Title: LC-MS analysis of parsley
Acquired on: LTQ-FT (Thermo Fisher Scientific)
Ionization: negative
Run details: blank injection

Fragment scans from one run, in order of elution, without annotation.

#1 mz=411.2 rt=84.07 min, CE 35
293.0 | 8.57 / 295.3 | 7.52 / 305.1 | 12.99 / 321.4 | 10.41 / 339.4 | 100.00 / 340.4 | 6.57 / 341.7 | 11.41 / 349.2 | 17.60 / 357.5 | 41.06 / 367.2 | 31.59 / 368.2 | 19.12 / 369.3 | 11.83 / 375.4 | 8.31 / 390.1 | 11.71 / 391.0 | 10.05 / 393.1 | 54.59 / 395.4 | 17.31 / 410.8 | 14.97

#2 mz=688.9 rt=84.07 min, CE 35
581.0 | 100.00 / 642.8 | 11.93 / 657.2 | 2.04 / 671.1 | 4.52

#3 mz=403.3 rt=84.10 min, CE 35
134.9 | 2.54 / 148.9 | 2.75 / 287.4 | 2.93 / 307.1 | 6.15 / 321.4 | 4.81 / 327.3 | 5.25 / 329.2 | 4.40 / 339.3 | 84.42 / 356.6 | 5.94 / 357.3 | 100.00 / 359.0 | 7.97 / 366.9 | 5.88 / 367.7 | 5.07 / 380.8 | 8.07 / 384.9 | 26.10 / 385.6 | 16.24 / 387.4 | 13.34 / 403.1 | 5.98

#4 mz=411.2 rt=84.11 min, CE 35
193.1 | 9.54 / 271.1 | 11.00 / 281.3 | 16.58 / 303.4 | 14.12 / 321.2 | 26.86 / 337.5 | 11.58 / 339.5 | 100.00 / 343.5 | 15.36 / 355.3 | 10.10 / 357.3 | 68.70 / 365.2 | 31.62 / 367.3 | 33.91 / 375.1 | 14.59 / 390.6 | 12.14 / 392.3 | 25.37 / 393.4 | 69.92 / 395.2 | 51.76 / 396.2 | 11.64

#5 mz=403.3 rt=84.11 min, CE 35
333.2 | 2.90 / 340.4 | 2.48 / 341.3 | 43.19 / 343.6 | 3.23 / 359.2 | 87.40 / 370.2 | 5.33 / 377.3 | 6.57 / 387.3 | 100.00 / 389.5 | 5.47 / 401.2 | 6.56

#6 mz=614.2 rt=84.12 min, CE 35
311.2 | 42.85 / 384.4 | 11.74 / 485.6 | 18.65 / 503.0 | 16.22 / 530.1 | 8.88 / 539.3 | 11.74 / 542.3 | 25.24 / 550.4 | 19.95 / 552.5 | 19.36 / 553.5 | 5.21 / 568.2 | 100.00 / 570.9 | 18.69 / 576.9 | 14.07 / 578.1 | 4.80 / 584.9 | 13.17 / 585.8 | 8.07 / 596.7 | 71.97 / 604.7 | 61.38

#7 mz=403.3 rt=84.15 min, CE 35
151.0 | 4.18 / 152.8 | 5.46 / 229.2 | 2.14 / 241.5 | 2.69 / 259.6 | 4.06 / 327.7 | 4.25 / 329.4 | 2.65 / 335.5 | 3.90 / 339.3 | 66.41 / 356.7 | 36.01 / 357.4 | 92.63 / 359.2 | 10.78 / 383.0 | 9.91 / 385.3 | 100.00 / 386.2 | 8.25 / 387.4 | 37.43 / 393.7 | 3.49 / 397.3 | 4.85

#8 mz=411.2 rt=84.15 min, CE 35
247.3 | 8.55 / 281.0 | 16.86 / 319.5 | 13.62 / 320.8 | 9.90 / 321.4 | 10.77 / 339.3 | 100.00 / 343.3 | 8.03 / 349.4 | 31.01 / 351.5 | 10.37 / 357.3 | 14.78 / 359.2 | 8.29 / 367.1 | 42.82 / 375.2 | 28.12 / 391.7 | 20.98 / 392.7 | 44.60 / 393.4 | 10.21 / 395.3 | 15.92 / 411.0 | 16.77

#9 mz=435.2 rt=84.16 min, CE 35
247.2 | 32.74 / 269.4 | 18.13 / 345.8 | 12.59 / 366.9 | 64.79 / 371.3 | 28.93 / 373.3 | 14.55 / 375.4 | 15.69 / 377.2 | 15.82 / 387.1 | 22.02 / 389.2 | 100.00 / 390.9 | 16.32 / 392.0 | 48.32 / 399.3 | 61.72 / 403.4 | 19.76 / 407.3 | 27.08 / 417.0 | 35.55 / 417.9 | 60.21 / 429.3 | 13.12

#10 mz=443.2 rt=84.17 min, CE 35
187.1 | 5.75 / 277.3 | 11.90 / 285.4 | 12.35 / 295.3 | 6.13 / 299.5 | 7.13 / 301.2 | 8.28 / 311.5 | 5.82 / 353.3 | 41.36 / 385.1 | 8.84 / 387.4 | 100.00 / 388.8 | 15.23 / 389.4 | 16.88 / 397.9 | 11.12 / 399.3 | 39.75 / 407.4 | 8.65 / 424.5 | 20.59 / 425.2 | 22.97 / 443.3 | 10.78

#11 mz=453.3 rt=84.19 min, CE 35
407.4 | 100.00 / 435.0 | 4.06

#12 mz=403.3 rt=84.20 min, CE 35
182.9 | 2.00 / 247.2 | 4.34 / 331.3 | 2.06 / 338.6 | 5.22 / 339.3 | 69.53 / 357.2 | 100.00 / 357.9 | 2.04 / 358.9 | 2.72 / 359.5 | 2.31 / 367.1 | 5.95 / 385.3 | 64.79 / 386.0 | 3.81 / 387.2 | 5.29 / 388.1 | 3.30 / 392.9 | 2.76

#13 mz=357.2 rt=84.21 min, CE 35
215.2 | 2.20 / 229.2 | 2.20 / 243.2 | 3.46 / 245.4 | 2.03 / 255.3 | 4.21 / 257.2 | 3.36 / 259.2 | 2.15 / 269.2 | 2.10 / 271.3 | 4.77 / 285.2 | 3.57 / 297.3 | 2.39 / 299.3 | 5.63 / 313.3 | 2.93 / 323.3 | 12.32 / 339.3 | 100.00 / 341.4 | 9.51

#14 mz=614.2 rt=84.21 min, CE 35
283.5 | 6.70 / 527.9 | 7.29 / 530.8 | 26.71 / 536.2 | 8.39 / 542.5 | 16.25 / 546.1 | 7.55 / 549.6 | 6.69 / 560.6 | 6.85 / 568.2 | 100.00 / 570.4 | 12.39 / 576.9 | 11.14 / 578.2 | 12.61 / 595.7 | 53.22 / 596.7 | 54.93 / 598.3 | 6.91 / 601.8 | 21.88 / 605.2 | 25.02 / 613.9 | 25.85

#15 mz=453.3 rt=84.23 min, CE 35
407.4 | 100.00 / 435.0 | 5.17

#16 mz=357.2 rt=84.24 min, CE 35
229.2 | 3.31 / 241.3 | 3.51 / 243.3 | 3.96 / 257.2 | 3.34 / 271.3 | 5.22 / 273.4 | 2.84 / 285.3 | 3.61 / 299.3 | 2.93 / 323.3 | 13.17 / 339.3 | 100.00 / 341.3 | 10.58

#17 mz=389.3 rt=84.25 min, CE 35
213.1 | 2.15 / 325.3 | 2.38 / 343.2 | 8.72 / 353.4 | 4.13 / 371.3 | 100.00 / 372.3 | 13.95 / 373.4 | 11.58 / 374.5 | 2.17

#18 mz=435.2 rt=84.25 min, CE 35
229.3 | 14.97 / 237.2 | 12.49 / 243.1 | 15.27 / 257.3 | 13.59 / 299.2 | 21.20 / 327.3 | 20.37 / 371.4 | 22.18 / 388.6 | 32.40 / 389.4 | 31.05 / 399.1 | 47.85 / 400.2 | 20.85 / 415.1 | 13.10 / 416.0 | 14.49 / 417.5 | 100.00 / 419.2 | 25.66 / 419.9 | 22.17 / 421.4 | 15.56 / 435.0 | 28.37

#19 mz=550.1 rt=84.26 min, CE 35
166.9 | 6.32 / 201.9 | 24.61 / 219.9 | 92.24 / 251.1 | 3.45 / 314.5 | 3.78 / 451.6 | 5.34 / 454.3 | 100.00 / 455.8 | 3.84 / 465.9 | 2.89 / 482.1 | 5.01 / 502.3 | 3.94 / 506.5 | 7.86 / 510.1 | 4.84 / 514.2 | 17.92 / 531.5 | 11.50 / 532.5 | 16.31 / 533.4 | 6.63 / 547.3 | 4.60

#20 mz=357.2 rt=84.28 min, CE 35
213.1 | 2.76 / 215.1 | 2.25 / 229.2 | 4.34 / 245.2 | 2.51 / 255.2 | 2.94 / 257.3 | 2.66 / 259.3 | 2.40 / 271.3 | 2.62 / 285.3 | 6.59 / 297.4 | 2.26 / 311.0 | 2.02 / 313.3 | 5.79 / 323.3 | 15.16 / 339.3 | 100.00 / 341.3 | 10.21

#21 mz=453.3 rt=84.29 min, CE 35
407.4 | 100.00 / 435.2 | 4.39

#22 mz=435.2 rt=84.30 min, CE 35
173.7 | 31.88 / 215.1 | 20.61 / 279.4 | 24.56 / 317.6 | 28.37 / 343.2 | 19.92 / 361.4 | 23.90 / 367.8 | 18.79 / 371.2 | 62.21 / 389.1 | 31.79 / 391.1 | 47.44 / 393.8 | 18.18 / 399.3 | 33.52 / 407.3 | 30.30 / 416.6 | 96.29 / 417.4 | 100.00 / 418.3 | 21.28 / 419.9 | 17.77 / 435.2 | 25.90

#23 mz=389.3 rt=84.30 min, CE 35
177.1 | 2.19 / 325.4 | 2.72 / 343.3 | 7.21 / 345.1 | 2.63 / 371.3 | 100.00 / 372.4 | 20.26 / 373.3 | 10.05

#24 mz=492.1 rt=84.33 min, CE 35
284.4 | 3.34 / 406.5 | 2.51 / 445.4 | 12.24 / 446.1 | 4.84 / 448.4 | 3.39 / 449.4 | 2.91 / 454.2 | 25.56 / 455.3 | 29.10 / 456.3 | 100.00 / 473.8 | 10.68 / 475.0 | 2.49 / 484.0 | 2.04

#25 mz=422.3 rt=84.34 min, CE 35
270.2 | 4.88 / 326.3 | 12.04 / 340.2 | 40.41 / 342.2 | 12.15 / 351.3 | 3.92 / 354.0 | 18.43 / 354.9 | 10.09 / 357.2 | 10.10 / 358.4 | 100.00 / 359.2 | 4.11 / 360.5 | 6.05 / 376.0 | 31.69 / 377.3 | 19.68 / 386.1 | 30.62 / 387.0 | 7.61 / 404.3 | 56.20 / 405.4 | 28.34 / 421.9 | 4.77

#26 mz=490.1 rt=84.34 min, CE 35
443.3 | 3.06 / 454.2 | 100.00 / 471.2 | 2.73 / 472.2 | 4.68

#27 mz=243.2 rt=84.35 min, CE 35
171.1 | 100.00 / 197.1 | 4.74 / 225.2 | 8.47

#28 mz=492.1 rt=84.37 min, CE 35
444.9 | 3.34 / 445.6 | 6.27 / 454.2 | 64.70 / 455.3 | 52.29 / 456.2 | 100.00 / 473.6 | 3.67 / 474.4 | 2.87

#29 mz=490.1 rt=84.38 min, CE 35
400.3 | 2.20 / 452.3 | 3.98 / 454.2 | 100.00 / 455.1 | 2.56 / 471.5 | 2.63

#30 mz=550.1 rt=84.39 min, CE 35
201.8 | 6.70 / 219.9 | 66.21 / 452.4 | 2.01 / 454.3 | 100.00 / 469.8 | 4.32 / 482.1 | 5.05 / 487.4 | 6.86 / 492.2 | 3.38 / 493.6 | 3.83 / 494.8 | 2.76 / 503.2 | 2.24 / 504.1 | 7.65 / 505.5 | 4.71 / 514.3 | 25.49 / 532.1 | 7.68 / 532.9 | 4.21 / 536.5 | 2.81 / 549.8 | 4.13

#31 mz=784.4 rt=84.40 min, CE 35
454.2 | 100.00 / 455.2 | 40.92 / 678.2 | 5.56 / 697.2 | 7.18 / 701.3 | 6.25 / 702.2 | 3.67 / 717.1 | 3.95 / 720.5 | 3.82 / 731.5 | 2.76 / 739.6 | 2.99 / 741.1 | 4.07 / 748.5 | 3.94 / 749.6 | 17.69 / 764.0 | 2.61 / 767.2 | 19.96 / 768.2 | 3.90 / 769.1 | 2.77 / 776.2 | 9.17

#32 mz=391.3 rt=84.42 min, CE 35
299.6 | 3.96 / 327.3 | 16.13 / 337.4 | 7.58 / 345.2 | 100.00 / 355.7 | 2.57 / 373.3 | 30.59 / 374.2 | 6.60

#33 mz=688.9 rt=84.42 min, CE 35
434.0 | 2.02 / 581.1 | 100.00 / 642.8 | 20.98

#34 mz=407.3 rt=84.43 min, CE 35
310.9 | 3.18 / 343.3 | 9.35 / 361.2 | 5.08 / 389.4 | 100.00

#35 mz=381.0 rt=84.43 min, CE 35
119.1 | 22.80 / 169.1 | 24.99 / 239.0 | 21.62 / 251.3 | 35.79 / 266.1 | 19.18 / 277.4 | 20.10 / 313.2 | 80.81 / 319.5 | 36.30 / 321.2 | 48.97 / 333.2 | 28.00 / 334.4 | 64.89 / 337.4 | 54.69 / 339.3 | 34.67 / 345.1 | 66.06 / 362.2 | 98.34 / 363.2 | 100.00 / 364.1 | 27.03 / 371.6 | 20.67

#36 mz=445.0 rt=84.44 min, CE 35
381.1 | 100.00 / 388.4 | 7.68 / 399.4 | 3.14 / 401.6 | 2.07 / 408.3 | 2.17 / 416.3 | 2.66 / 426.2 | 2.89 / 427.4 | 3.80

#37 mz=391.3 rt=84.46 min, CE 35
163.1 | 3.70 / 270.7 | 5.81 / 288.9 | 2.54 / 291.3 | 2.23 / 327.4 | 20.00 / 337.4 | 10.10 / 345.2 | 100.00 / 345.9 | 3.96 / 363.3 | 4.42 / 372.5 | 5.50 / 373.4 | 25.71 / 374.5 | 6.30 / 375.4 | 2.24 / 391.4 | 2.18

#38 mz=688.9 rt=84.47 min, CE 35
381.0 | 4.21 / 581.1 | 100.00 / 642.6 | 14.67 / 645.5 | 3.08 / 670.2 | 2.60 / 671.3 | 3.67

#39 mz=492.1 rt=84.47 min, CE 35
445.4 | 14.21 / 446.3 | 4.76 / 449.2 | 2.78 / 454.2 | 38.18 / 455.3 | 20.89 / 456.3 | 100.00 / 473.7 | 3.43 / 474.3 | 7.49 / 475.5 | 5.63

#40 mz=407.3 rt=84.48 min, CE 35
311.0 | 3.11 / 329.4 | 2.80 / 343.4 | 12.13 / 361.2 | 4.32 / 389.3 | 100.00 / 390.0 | 2.18

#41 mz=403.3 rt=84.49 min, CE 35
199.3 | 3.02 / 308.9 | 3.87 / 317.4 | 2.04 / 333.3 | 2.15 / 341.3 | 45.02 / 343.4 | 2.24 / 347.4 | 3.49 / 351.2 | 2.04 / 358.8 | 11.92 / 359.4 | 66.26 / 361.5 | 9.32 / 369.3 | 6.67 / 376.8 | 2.52 / 387.2 | 100.00 / 387.9 | 7.34 / 389.6 | 4.38 / 397.0 | 4.10

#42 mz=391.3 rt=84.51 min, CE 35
299.3 | 2.07 / 305.2 | 3.60 / 327.4 | 24.63 / 337.3 | 5.77 / 345.3 | 100.00 / 347.2 | 7.98 / 355.0 | 2.63 / 371.1 | 2.77 / 373.4 | 26.71 / 374.4 | 3.22 / 375.3 | 2.99

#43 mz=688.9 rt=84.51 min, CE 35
331.1 | 2.12 / 581.0 | 100.00 / 620.5 | 2.21 / 642.7 | 17.20 / 670.9 | 2.58

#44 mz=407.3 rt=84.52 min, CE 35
310.9 | 3.92 / 329.4 | 3.12 / 343.4 | 9.43 / 360.9 | 2.15 / 361.5 | 3.35 / 389.4 | 100.00

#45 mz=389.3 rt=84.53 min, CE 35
199.3 | 3.06 / 325.4 | 2.03 / 343.1 | 10.36 / 371.3 | 100.00 / 372.4 | 11.41 / 373.3 | 17.03

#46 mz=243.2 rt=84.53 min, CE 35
171.1 | 100.00 / 225.1 | 5.91

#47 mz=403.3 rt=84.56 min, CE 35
149.5 | 6.66 / 219.1 | 4.54 / 241.2 | 10.05 / 245.2 | 3.18 / 269.1 | 5.04 / 289.1 | 6.16 / 317.1 | 3.93 / 323.3 | 4.11 / 335.3 | 9.59 / 339.2 | 90.28 / 357.2 | 100.00 / 359.3 | 6.80 / 366.4 | 4.01 / 369.4 | 4.32 / 371.2 | 2.92 / 375.3 | 3.42 / 385.2 | 77.20 / 387.4 | 36.16

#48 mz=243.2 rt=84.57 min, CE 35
171.1 | 100.00 / 197.3 | 2.02 / 225.2 | 2.98

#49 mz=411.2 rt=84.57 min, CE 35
207.1 | 7.68 / 263.2 | 12.39 / 281.2 | 12.59 / 309.1 | 10.64 / 321.2 | 21.39 / 323.3 | 13.20 / 339.4 | 100.00 / 349.7 | 13.92 / 353.3 | 10.55 / 357.3 | 92.68 / 366.4 | 7.68 / 367.2 | 15.69 / 375.4 | 18.37 / 391.3 | 47.39 / 392.6 | 10.85 / 393.4 | 23.55 / 394.2 | 10.20 / 395.3 | 29.61

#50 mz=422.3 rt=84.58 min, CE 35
230.3 | 2.66 / 242.2 | 6.72 / 261.9 | 2.39 / 272.2 | 4.13 / 322.3 | 6.77 / 326.4 | 11.73 / 340.4 | 18.65 / 354.1 | 7.94 / 358.3 | 100.00 / 376.1 | 28.25 / 377.0 | 8.29 / 378.2 | 14.97 / 380.3 | 5.09 / 386.3 | 11.68 / 394.0 | 5.82 / 404.2 | 41.46 / 407.2 | 9.35

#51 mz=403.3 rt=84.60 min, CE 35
153.0 | 4.52 / 197.2 | 2.52 / 308.4 | 4.81 / 311.3 | 3.90 / 317.1 | 2.44 / 319.2 | 5.16 / 339.4 | 35.57 / 351.2 | 3.03 / 357.2 | 100.00 / 359.9 | 7.87 / 362.8 | 2.39 / 367.3 | 4.79 / 375.1 | 2.81 / 381.9 | 2.70 / 383.5 | 2.46 / 385.3 | 57.23 / 387.4 | 37.01 / 388.2 | 3.05

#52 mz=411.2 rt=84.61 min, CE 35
255.4 | 5.94 / 265.1 | 4.63 / 275.5 | 4.70 / 305.1 | 6.12 / 321.6 | 4.92 / 325.5 | 8.15 / 339.3 | 100.00 / 353.4 | 4.26 / 357.2 | 30.35 / 364.8 | 6.18 / 367.2 | 26.76 / 368.1 | 32.64 / 390.3 | 7.04 / 391.2 | 6.19 / 392.8 | 38.72 / 393.7 | 15.30 / 395.2 | 24.72 / 407.3 | 3.97

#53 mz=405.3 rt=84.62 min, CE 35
301.6 | 2.46 / 325.1 | 2.32 / 341.4 | 48.27 / 356.9 | 2.60 / 359.3 | 53.71 / 362.0 | 6.05 / 369.3 | 6.12 / 370.4 | 3.36 / 387.3 | 100.00 / 388.2 | 2.49 / 389.5 | 3.95

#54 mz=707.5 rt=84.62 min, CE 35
275.5 | 19.91 / 277.3 | 98.00 / 279.3 | 100.00 / 445.4 | 53.91 / 447.3 | 15.78 / 482.0 | 14.21 / 506.3 | 15.61 / 550.5 | 16.53 / 552.9 | 9.92 / 556.2 | 8.77 / 647.9 | 13.56 / 661.4 | 11.71 / 663.0 | 12.83 / 665.4 | 11.87 / 689.0 | 63.67 / 689.7 | 38.26 / 698.3 | 20.19 / 699.8 | 36.11

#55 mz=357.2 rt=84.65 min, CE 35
185.0 | 2.73 / 213.2 | 2.20 / 215.2 | 2.77 / 227.2 | 2.55 / 243.1 | 2.85 / 255.3 | 2.17 / 257.3 | 3.46 / 269.3 | 2.61 / 271.4 | 2.89 / 285.3 | 4.72 / 287.3 | 3.43 / 299.3 | 3.72 / 311.1 | 2.29 / 313.1 | 2.58 / 315.4 | 2.89 / 323.3 | 20.20 / 339.3 | 100.00 / 341.4 | 9.29

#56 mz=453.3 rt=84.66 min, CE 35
407.4 | 100.00 / 435.1 | 5.39

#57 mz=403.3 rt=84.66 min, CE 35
151.0 | 2.36 / 152.9 | 5.33 / 228.9 | 5.63 / 266.9 | 3.52 / 288.8 | 5.29 / 313.6 | 4.26 / 323.1 | 6.04 / 339.2 | 71.24 / 341.4 | 2.73 / 357.2 | 100.00 / 359.3 | 6.45 / 367.9 | 5.15 / 369.4 | 2.50 / 385.3 | 31.25 / 386.1 | 2.90 / 387.4 | 38.72 / 388.3 | 4.24 / 397.3 | 8.81

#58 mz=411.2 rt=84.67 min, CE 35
241.3 | 3.83 / 319.3 | 5.40 / 321.2 | 12.13 / 323.5 | 8.23 / 324.1 | 3.66 / 339.4 | 100.00 / 353.4 | 3.31 / 357.3 | 40.01 / 365.4 | 9.79 / 367.1 | 42.55 / 375.1 | 4.89 / 388.2 | 3.84 / 391.3 | 8.24 / 392.5 | 8.44 / 393.2 | 6.97 / 395.1 | 23.33 / 396.2 | 4.91 / 410.9 | 7.89

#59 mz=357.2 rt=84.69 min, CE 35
213.2 | 2.68 / 215.2 | 2.34 / 229.1 | 3.87 / 255.3 | 2.30 / 257.3 | 4.42 / 271.3 | 4.14 / 283.4 | 2.77 / 285.2 | 6.22 / 297.3 | 3.02 / 299.4 | 4.32 / 313.3 | 4.57 / 315.2 | 2.99 / 323.4 | 23.10 / 339.3 | 100.00 / 341.3 | 9.82

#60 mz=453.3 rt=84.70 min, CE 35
407.4 | 100.00 / 435.2 | 6.72
